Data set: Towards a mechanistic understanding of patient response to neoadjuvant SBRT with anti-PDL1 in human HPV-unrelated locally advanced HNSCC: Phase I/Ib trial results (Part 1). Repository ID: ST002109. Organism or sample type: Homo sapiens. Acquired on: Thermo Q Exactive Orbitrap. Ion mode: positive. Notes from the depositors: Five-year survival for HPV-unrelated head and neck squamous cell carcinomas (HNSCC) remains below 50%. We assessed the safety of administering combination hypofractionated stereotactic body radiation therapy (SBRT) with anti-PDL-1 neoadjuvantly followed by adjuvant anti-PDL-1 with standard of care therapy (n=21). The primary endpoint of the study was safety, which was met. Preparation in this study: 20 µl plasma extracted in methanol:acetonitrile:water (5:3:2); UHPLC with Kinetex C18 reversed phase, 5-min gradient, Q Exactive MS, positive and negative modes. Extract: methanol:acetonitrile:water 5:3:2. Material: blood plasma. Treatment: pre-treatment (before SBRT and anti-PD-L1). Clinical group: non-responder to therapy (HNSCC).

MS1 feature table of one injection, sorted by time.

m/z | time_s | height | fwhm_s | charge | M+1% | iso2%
70.066 | 120 | 2.0e4 | 4 | - | - | -
717.589 | 120 | 2.0e4 | 5 | - | - | -
81.018 | 120 | 2.0e4 | 3 | - | - | -
344.279 | 120 | 9.0e4 | 3 | 1 | 30 | -
203.091 | 120 | 3.0e4 | 3 | - | - | -
85.077 | 120 | 3.3e4 | 3 | - | - | -
83.082 | 121 | 7.3e4 | 1 | - | - | -
212.020 | 121 | 6.6e4 | 2 | - | - | -
270.206 | 121 | 3.0e4 | 3 | - | - | -
406.748 | 121 | 1.7e4 | 3 | - | - | -
194.117 | 121 | 3.5e5 | 2 | - | - | -
622.343 | 121 | 2.1e5 | 2 | 1 | 33 | -
526.292 | 121 | 1.6e5 | 4 | 1 | 29 | -
230.248 | 121 | 1.4e5 | 2 | 1 | 15 | -
353.229 | 121 | 1.2e5 | 5 | - | - | -
82.638 | 121 | 1.1e5 | 2 | - | - | -
83.487 | 121 | 1.0e5 | 2 | - | - | -
627.298 | 121 | 7.1e4 | 3 | - | - | -
327.216 | 121 | 6.6e4 | 2 | - | - | -
485.214 | 121 | 6.5e4 | 2 | - | - | -
376.305 | 121 | 6.4e4 | 5 | - | - | -
163.075 | 121 | 5.9e4 | 2 | - | - | -
277.216 | 121 | 4.6e4 | 4 | - | - | -
105.111 | 121 | 3.5e4 | 6 | - | - | -
239.127 | 121 | 3.3e4 | 2 | - | - | -
795.607 | 121 | 3.0e4 | 5 | - | - | -
246.152 | 121 | 2.7e4 | 2 | - | - | -
223.169 | 121 | 2.6e4 | 3 | - | - | -
423.288 | 121 | 2.6e4 | 2 | - | - | -
309.206 | 121 | 2.5e4 | 4 | - | - | -
830.566 | 121 | 2.3e4 | 8 | - | - | -
255.251 | 121 | 2.2e4 | 4 | - | - | -
207.174 | 121 | 1.8e4 | 5 | - | - | -
132.056 | 121 | 1.8e4 | 2 | - | - | -
219.138 | 121 | 1.7e4 | 2 | - | - | -
358.295 | 122 | 9.7e4 | 2 | - | - | -
587.306 | 122 | 6.9e4 | 2 | - | - | -
85.068 | 122 | 6.7e4 | 4 | - | - | -
197.165 | 122 | 4.4e4 | 4 | - | - | -
342.779 | 122 | 3.9e4 | 2 | - | - | -
